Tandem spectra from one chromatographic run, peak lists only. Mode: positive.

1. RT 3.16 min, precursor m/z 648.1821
strong (>30%): 337.1058 333.0634
medium (5-30%): 338.1099 335.0652 334.0594
weak (<5%): 149.0605 366.0883 337.0427 222.9324 269.0813 556.4729 337.8640 589.9846 480.0118 191.9106 509.0397 506.5090 599.5079

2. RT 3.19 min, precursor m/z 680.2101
strong (>30%): 337.1047 366.0954 365.1391
medium (5-30%): 366.1380 367.0970 338.1076 496.9686 637.5353 384.1042
weak (<5%): 567.9570 334.0820 561.5533 261.8448 417.1728 530.9056 367.0286 414.8821 585.9747

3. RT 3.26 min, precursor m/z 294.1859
strong (>30%): 294.1876 215.0880
medium (5-30%): 115.0512 191.0873 189.0731 267.0598 117.0685 178.0770 193.1011 98.9058 128.0542 161.1355 216.0953 231.0995 192.0912 105.0689 153.0732 199.0269

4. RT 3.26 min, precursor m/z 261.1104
strong (>30%): 261.1128
medium (5-30%): 140.0692 189.0276 226.0603 98.9738 135.1146 200.1015 116.0046 116.9462 167.9808 221.0955 135.0180 149.0177 165.0535 88.9373 183.1584 208.0972 223.0516

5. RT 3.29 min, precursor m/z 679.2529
strong (>30%): 365.1366 337.1064
medium (5-30%): 367.1444 366.1363 366.0977 340.9587 197.0101 542.3817 171.0179 245.0641 578.5128 286.9626 405.0872 374.9121 534.5039 151.0786 459.1182 338.0636

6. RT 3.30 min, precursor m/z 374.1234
strong (>30%): 296.0547 328.0867 346.0941 268.0615 314.0644 184.0770 342.0950
medium (5-30%): 300.0887 149.0608 254.0452 269.0680 286.0731 244.0587 347.0960 156.0794 143.0755 198.0485 97.0651

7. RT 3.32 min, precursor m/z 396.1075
strong (>30%): 396.1083 118.0852
medium (5-30%): 220.0268 204.0283 197.0831 295.0773 339.0021 294.0482 88.1171 169.0621 188.9449 203.0251 290.0335 283.1143 215.0262 279.1971 369.1190 95.0869

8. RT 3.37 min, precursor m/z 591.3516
strong (>30%): 278.1911
medium (5-30%): 279.1966 233.1344 117.0704 191.0858 218.1087 205.0983 178.0763
weak (<5%): 105.0697 202.0780 155.0849 192.0912 91.0539 189.0696 204.0902 115.0537 337.1078 217.1002

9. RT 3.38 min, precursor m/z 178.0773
strong (>30%): 178.0792
medium (5-30%): 133.0312 131.0013 115.0561 97.0223 155.9724 155.0322 150.0167 147.0513 171.0315 115.9587 120.0819
weak (<5%): 97.9922

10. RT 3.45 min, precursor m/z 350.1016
strong (>30%): 350.0987
medium (5-30%): 105.0326 213.0430 235.0521 149.0660 179.0401
weak (<5%): 84.9572 145.0213 153.9581 298.9216 317.8501 335.0648 341.0081 196.9648 189.1106 142.9669 150.8972 242.0697

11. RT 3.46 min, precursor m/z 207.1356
strong (>30%): 207.1389 105.0336
medium (5-30%): 84.9611 123.0823 154.0982 189.1607 153.0531 125.0037 100.9918 165.1135 140.0103 138.0546 168.0862 183.1235 194.0108 135.0119 146.9976 165.0052

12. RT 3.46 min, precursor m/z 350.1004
strong (>30%): 350.0976
medium (5-30%): 150.8950 105.0367 282.8852 249.0213 334.1024 179.0065 185.0128 334.1600 307.2153 81.0329 243.0893 131.0005 163.1461 120.9116 224.9606 85.0832 209.0442

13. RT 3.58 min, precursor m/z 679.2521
strong (>30%): 365.1385 337.1036
medium (5-30%): 366.1424 366.0736 197.0144 504.8405 352.1156 195.0223 296.0912 338.1009 581.9049 263.8131 372.9829 463.0199 261.1089 399.0272 637.3481 208.9656

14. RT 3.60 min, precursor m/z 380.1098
strong (>30%): 380.1141
medium (5-30%): 131.0033 167.0677 316.1087 306.0018 297.0730 158.9985 252.0166 309.0384 141.0546 336.0562 195.0399 271.0601 267.1192 210.0914 224.2272 234.9479 161.1176

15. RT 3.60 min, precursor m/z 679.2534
strong (>30%): 365.1364 337.1060 366.1421
medium (5-30%): 338.1127 243.1010 637.6047 512.9595 339.1180 141.8998 424.9953 249.0501 197.0816 382.1076 443.2805 595.9449 196.8870 275.0465 326.8742

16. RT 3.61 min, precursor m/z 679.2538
strong (>30%): 365.1391 337.1066
medium (5-30%): 366.1378 338.1107 367.1432 637.5284 482.9171 510.9293 407.0789 383.0251 478.0011 254.0840 297.8737 481.8874 170.0137
weak (<5%): 209.0778 454.8911 278.1929

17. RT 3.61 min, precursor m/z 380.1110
strong (>30%): 380.1153
medium (5-30%): 291.1143 140.0699 265.0393 263.9968 355.0447 131.0666 235.0253 123.9961 176.9877 175.9927 213.9043 262.0171 301.0602 347.0045 197.0097 130.9665 249.0385

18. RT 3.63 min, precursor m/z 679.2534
strong (>30%): 365.1379 337.1064
medium (5-30%): 366.1379 338.1037 171.0484
weak (<5%): 339.1114 522.9642 117.0034 285.0690 314.0408 201.0534 105.0313 156.9737 149.0568 335.2047 521.9638 107.0869 464.9077

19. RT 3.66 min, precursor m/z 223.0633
strong (>30%): 105.0337 223.0629
medium (5-30%): 84.9544 145.1321 115.0420 161.9659 193.0354 100.9886 217.0313 195.0499 91.0562 149.0119 197.0508 161.0649 207.0320 166.1623 178.9962 180.9417

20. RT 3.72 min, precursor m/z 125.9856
strong (>30%): 84.9607
medium (5-30%): 114.0290 79.0148 102.9470 110.9764 116.0855 97.0440

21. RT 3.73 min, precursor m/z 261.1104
strong (>30%): 261.1120
medium (5-30%): 131.0000 165.0094 117.0012 135.0060 168.9867 169.0203 97.0649 217.1850 194.0384 105.0429 128.9879 226.0455 135.9454 186.0504 166.9917 190.9903 224.1641

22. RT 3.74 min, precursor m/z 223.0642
strong (>30%): 223.0643 209.0116 105.0336 207.0315
medium (5-30%): 208.0339 190.9994 215.0249 87.0404 182.9520 133.0111 125.0961 179.9664 95.0464 162.9699 192.0020 149.0225 163.0268 200.0906

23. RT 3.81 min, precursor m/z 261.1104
strong (>30%): 261.1101
medium (5-30%): 223.0511 152.9939 146.9321 179.0830 149.0590 105.0355 157.0586 216.0290 120.0883 186.9861 169.0152 218.8675 196.9224 131.0050 258.8503 167.9732
weak (<5%): 168.9690

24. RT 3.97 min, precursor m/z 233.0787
strong (>30%): 233.0803
medium (5-30%): 105.0358 177.0098 209.0319 131.9951 157.0515 207.0296 209.1302 171.0474
weak (<5%): 183.0318 171.9815 208.0363 106.0351 109.0276 95.0470 178.9805 152.9392 197.9595

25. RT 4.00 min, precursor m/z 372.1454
strong (>30%): 340.1182 282.0800 210.0506 341.1285 182.0632 254.0415
medium (5-30%): 127.0527 149.0600 145.0636 353.2609 179.0360 211.0919 288.8984 207.0685 288.8587 283.0666 294.0284 149.0084

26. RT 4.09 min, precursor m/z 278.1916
strong (>30%): 278.1943 204.0956 191.0866 203.0877 218.1078 233.1357
medium (5-30%): 189.0658 99.0586 105.0360 105.0614 202.0765 141.0718 190.0878 217.1039 91.0542 222.8472 205.0558 155.0574

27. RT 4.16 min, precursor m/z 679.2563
strong (>30%): 365.1360 337.1053 366.1441 338.1104
medium (5-30%): 389.0613 638.0517 381.1494 198.9164 354.0776 521.0548 254.0216 198.9814 391.2023 548.5149 372.4283 543.6258 167.0355 569.9966

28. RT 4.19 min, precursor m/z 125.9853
strong (>30%): 84.9602
medium (5-30%): 115.0308 115.9653

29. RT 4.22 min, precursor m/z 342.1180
strong (>30%): 268.0977 342.1191 184.1127 212.1080
medium (5-30%): 334.1013 269.0997 316.0854 333.1137 298.0767 163.0750 280.0674 185.1147 105.0336 328.0885 213.1125 276.0906 222.0270 252.0688

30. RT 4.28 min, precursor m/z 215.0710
strong (>30%): 184.1112 212.1066 162.0932 215.0708
medium (5-30%): 190.0849 103.0064 84.9954 185.1166 156.0812 188.1045 204.0636 183.1056 189.1187 203.0607 196.1112 182.0936 144.9813 121.0146

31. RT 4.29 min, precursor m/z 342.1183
strong (>30%): 163.0769 342.1184 268.0981 184.1133 333.1131
medium (5-30%): 334.0956 269.0977 105.0345 325.2588 212.1045 280.0657 77.0040 91.0526 277.0964 262.9556 314.0703 314.0941 227.0179

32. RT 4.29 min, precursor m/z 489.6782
strong (>30%): 342.1181 268.0967 489.6772 184.1120 298.0749 280.0654 316.0862 333.1125
medium (5-30%): 212.1077 334.0976 269.0998 314.0847 343.1227 388.1046 185.1157 250.0519 256.0651 305.0817

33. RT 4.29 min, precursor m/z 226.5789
strong (>30%): 184.1115 204.0652 224.0802 212.1055
medium (5-30%): 105.0324 113.9621 168.0772 146.0347 215.0723 225.0760 185.1150 191.1439 159.0446 126.9674 115.0355 127.0533 219.0697 101.9473

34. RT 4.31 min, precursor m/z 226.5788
strong (>30%): 184.1136 204.0634 224.0743 212.1102 125.0750 187.0318 215.0823 149.0216 143.9953 211.1370 114.9628 217.0699 206.0465 209.0381 202.0476 207.0504 214.0567 215.0612

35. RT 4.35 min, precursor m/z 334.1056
strong (>30%): 334.1065 149.0601
medium (5-30%): 268.1025 150.0607 105.0329 308.0920
weak (<5%): 183.9856 142.0208 149.0369 97.0646 247.0491 328.0995 123.0828 288.1088 160.9944 215.0965 222.0234 300.0624

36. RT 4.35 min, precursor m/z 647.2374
strong (>30%): 336.1230 334.1080 337.1176
medium (5-30%): 335.1085
weak (<5%): 149.0585 335.1505 338.1205 178.9969 314.1431 336.0637 336.9606 376.8995 418.9454 239.0870 257.9142 499.5223 359.0244 160.9871

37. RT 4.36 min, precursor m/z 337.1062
strong (>30%): 337.1073
medium (5-30%): 335.1113
weak (<5%): 105.0308 181.0779 85.0648 335.3958 166.9549 235.0264 285.0818 249.0312 294.0596 282.9637 304.1512 308.0441

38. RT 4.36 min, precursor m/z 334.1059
strong (>30%): 149.0591 334.1063
medium (5-30%): 105.0330 150.0636 294.9086
weak (<5%): 130.8899 328.1013 220.8663 128.9917 297.0667 183.0994 298.9083 192.0135 274.9815 273.0782 263.0142 243.0369 276.9577

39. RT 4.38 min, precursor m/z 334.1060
strong (>30%): 149.0599 334.1032
medium (5-30%): 105.0333 308.0895 150.0633 268.0975
weak (<5%): 211.0944 193.8647 298.0733 181.0809 115.9993 254.9932 192.9688 304.0512 306.9363 293.1620 149.0109 194.0257

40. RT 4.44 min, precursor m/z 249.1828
strong (>30%): 249.1843
medium (5-30%): 117.0243 225.0918 239.9703 167.0791 244.0943 95.0469 105.0324 217.0587 180.1035 191.0621 185.1137 225.0340 157.0132 183.9796 151.0775 149.9167 229.0257

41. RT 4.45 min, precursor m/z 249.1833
strong (>30%): 249.1834
medium (5-30%): 223.0590 212.9934 245.0910 215.0358 231.0587 205.0369 207.1390 243.0255 224.9854 135.1171 163.0313 137.1360 231.1554 208.1116
weak (<5%): 208.8416 150.8870 242.8836

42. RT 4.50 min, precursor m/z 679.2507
strong (>30%): 365.1395 337.1060 336.1196 366.1428
medium (5-30%): 338.1273 336.0882 565.9432 292.0066 509.9750 331.9629 338.0982 416.0253 229.1288 561.4814 588.7934 363.1241 554.4398 607.0506

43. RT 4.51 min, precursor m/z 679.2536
strong (>30%): 365.1388 337.1035 336.1214 338.1161
medium (5-30%): 366.1444 306.9481 179.0060 321.9985 308.1014 524.9338 263.8585 333.0130 120.9772 249.0476 323.0036 387.0256 155.0698 175.0267

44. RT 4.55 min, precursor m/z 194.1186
strong (>30%): 194.1194 135.0430
medium (5-30%): 130.0057 165.0496 155.0852 149.9873 105.0355 148.1109 111.0818 164.9742 96.9937 172.9809 79.9457 175.0388 178.9084 76.9247 175.1523 124.1143

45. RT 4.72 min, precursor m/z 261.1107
strong (>30%): 261.1127 223.0503
medium (5-30%): 176.0191 225.0272 110.9765 153.0083 201.1772 242.1887 113.9619 123.0221 190.1162 203.0007 215.0194 163.9443 173.0077 127.0517 147.9362 258.0181

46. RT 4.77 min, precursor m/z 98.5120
strong (>30%): 87.0033 96.0079 77.9991 88.0041
medium (5-30%): 97.0101 77.0012 86.9204 88.0251 96.0311
weak (<5%): 81.9331

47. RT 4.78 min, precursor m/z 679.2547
strong (>30%): 365.1401 337.1059 366.1445
medium (5-30%): 308.0503 227.8837 576.8922 515.2168 338.1130 522.8621 132.9275 161.0534 528.0107 536.0364 262.9755 354.9157 508.2885 410.4489 518.3593

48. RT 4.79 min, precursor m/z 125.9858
strong (>30%): 84.9591
medium (5-30%): 113.0442 83.0607 88.0204 101.0301 89.0126 93.9849 109.0673 82.0678
weak (<5%): 115.9649

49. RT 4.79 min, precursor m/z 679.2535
strong (>30%): 365.1408 337.1074
medium (5-30%): 366.1392 205.0151 538.5170 571.9352 368.0752 428.9477 472.7719 358.8423 412.9551 461.9344 416.0402 547.2813 160.9899 336.1133 401.1768 430.0010

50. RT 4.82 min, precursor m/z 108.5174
strong (>30%): 87.0039
medium (5-30%): 96.0083 86.0063 106.0156 100.9426 77.9995 80.0541 85.9544 86.0631 87.0294

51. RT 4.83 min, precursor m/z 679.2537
strong (>30%): 365.1360 337.1060
medium (5-30%): 336.1163 174.0384 352.1355 403.0164 105.0315 564.0795 165.0787 376.1426 371.0331 677.2254 476.9490 302.9400 268.9593 323.1179 205.0919 339.8515

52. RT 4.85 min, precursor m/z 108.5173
strong (>30%): 87.0037
medium (5-30%): 96.0091 77.9963 99.9503 82.9949

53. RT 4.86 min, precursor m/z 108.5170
strong (>30%): 87.0047
medium (5-30%): 96.0074 94.0192 96.0339
weak (<5%): 95.8885

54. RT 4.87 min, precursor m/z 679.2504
strong (>30%): 365.1373 337.1087 338.1000
medium (5-30%): 279.9637 355.0089 344.7385 147.1191 134.9942 303.9986 343.9652 382.1781 330.0132 236.7835 266.0919 336.1273 407.0876 353.0792 187.0160

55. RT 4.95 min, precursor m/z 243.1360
strong (>30%): 243.1376
medium (5-30%): 185.9820 196.0114 226.1822 214.0431 173.1143 225.0829 202.9713 143.1069 160.9696 178.9961 179.0239 196.9071 197.0088 195.9825 238.0512 84.0436 190.9989

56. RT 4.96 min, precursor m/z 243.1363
strong (>30%): 243.1376
medium (5-30%): 139.9500 160.9934 157.0250 98.9757 166.0358 175.0267 177.9563 137.1029 201.0906 220.8753 113.9631 128.9843 215.0204 178.9950 186.9394 120.9950 160.9088

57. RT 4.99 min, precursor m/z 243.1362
strong (>30%): 243.1366
medium (5-30%): 159.9690 151.1499 155.0023 195.0463 116.9890 146.0468 179.0283 141.0261 130.9960 186.9477 196.1687 204.1047 158.9696 211.0600 235.0874 237.9707 142.0164

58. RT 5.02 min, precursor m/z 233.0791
strong (>30%): 233.0764 105.0339
medium (5-30%): 197.0091 125.9830 125.0299 144.0469 101.0604 229.0783 174.9900 93.0714 100.9906 207.1324 159.0340 187.0789 77.0375 160.9958 109.9249 145.9519

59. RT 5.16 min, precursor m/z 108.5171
strong (>30%): 87.0017 96.0087
medium (5-30%): 77.0025 82.9978 98.0055 98.9528 77.9962 90.1258 89.9152

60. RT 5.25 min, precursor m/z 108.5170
strong (>30%): 87.0037 96.0098
medium (5-30%): 95.0121 77.9954 105.0048

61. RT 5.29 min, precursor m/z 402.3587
strong (>30%): 283.2658 402.3601
medium (5-30%): 284.2657 250.8734 81.0713 109.0992 105.0330 163.0741 202.1027 237.1507 95.0498 197.0097 121.1002 400.0728 215.0160 297.2931
weak (<5%): 149.0658 284.3319

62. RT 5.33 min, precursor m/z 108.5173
strong (>30%): 87.0035 96.0082
medium (5-30%): 105.0161 86.0081 98.1182 98.9877 97.1144

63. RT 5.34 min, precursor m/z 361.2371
strong (>30%): 361.2344 163.0770
medium (5-30%): 121.0679 174.8996 228.9933 156.0467 288.8524 340.0690 80.9326 283.0615 274.9565 313.2877 95.0857 123.0798 243.0992 324.2319 341.2546 156.0123

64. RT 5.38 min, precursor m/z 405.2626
strong (>30%): 405.2602
medium (5-30%): 284.2672 309.0190 125.0580 184.9536 208.8306 367.1467 187.0552 87.9783 214.9912 203.0931 205.0833 220.9672 217.0852 284.8557 84.9555 180.0048 263.0602

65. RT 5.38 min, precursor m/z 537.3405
strong (>30%): 537.3454
medium (5-30%): 337.1015 151.1163 301.0246 219.1755 365.1491 406.1664 332.9841 441.1197 397.1925 127.0148 358.9085 123.0160 261.0007 423.1703 349.9099 142.0579 417.1219

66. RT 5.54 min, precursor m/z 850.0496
strong (>30%): 807.9955
medium (5-30%): 809.0089 337.1063 675.9904 620.0193 473.2443 204.9292 139.0059 602.9255 167.0827 244.9295 240.9700 98.0660 179.0029 228.9342 777.4106 850.0474 208.8884

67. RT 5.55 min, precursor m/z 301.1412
strong (>30%): 301.1449
medium (5-30%): 283.0034 130.9993 283.0404 132.9722 282.2531 259.1375 186.1469 212.2375 285.0328 265.1410 115.0750 260.9770 97.0656 161.0105 120.9952 283.2081 120.9600

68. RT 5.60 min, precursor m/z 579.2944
strong (>30%): 301.1418
medium (5-30%): 302.1418 423.0657 227.1261 478.1835 181.0591 401.4535 136.9306 268.1592 301.1063 113.0607 220.9731 301.0657 420.9522 475.5431 499.0441 322.9807 394.9257

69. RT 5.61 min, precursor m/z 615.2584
strong (>30%): 337.1070 338.1111
medium (5-30%): 123.0399 175.0060 476.5757 503.4180 400.1370 116.9992 511.9783 184.9167 279.2302 237.1504 284.8729 304.7901 505.1728 543.5690 288.0549 228.8981

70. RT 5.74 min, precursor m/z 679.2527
strong (>30%): 365.1369 337.1026
medium (5-30%): 407.9313 113.0619 477.0335 502.8005 338.1153 622.0001 222.9959 123.0421 341.2559 228.9068 409.6764 456.8604 248.9173 153.0197 556.1938 565.8012

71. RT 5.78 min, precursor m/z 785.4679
strong (>30%): 785.4628
medium (5-30%): 126.0644 590.0371 535.2782
weak (<5%): 170.0527 149.0938 161.0899 227.0949 402.8856 215.1155 624.3798 541.7394 266.9735 337.1051 185.0804 190.9142 228.1002 243.1259

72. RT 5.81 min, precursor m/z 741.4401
strong (>30%): 741.4391
medium (5-30%): 301.1730 403.9619 271.1532 315.1820 659.9672 94.0737 404.7978 316.8150 459.4235 463.2167 123.0395 313.0558
weak (<5%): 397.0524 407.0486 333.0117 357.2308 669.2465

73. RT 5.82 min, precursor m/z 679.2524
strong (>30%): 365.1396 337.1025
medium (5-30%): 366.1387 149.0572 107.0838 112.9214 431.9099 587.1013 367.1364 91.0518 173.0136 453.9433 212.9180 582.8989 105.0361 180.8775 204.8891 322.2379

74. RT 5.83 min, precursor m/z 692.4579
strong (>30%): 692.4521 279.1723 149.0596 442.8363 509.8723 115.0766 217.1211
medium (5-30%): 178.9041 212.0433 233.0740 131.0687 258.8670 271.1144 313.9951 87.0460 204.9285 250.9072 506.4916

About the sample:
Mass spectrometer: maXis
Study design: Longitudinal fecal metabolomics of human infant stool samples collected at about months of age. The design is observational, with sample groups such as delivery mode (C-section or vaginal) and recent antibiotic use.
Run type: pooled QC
Title: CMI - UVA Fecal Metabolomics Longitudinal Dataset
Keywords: CMI, GNPS, Fecal, Metabolomics
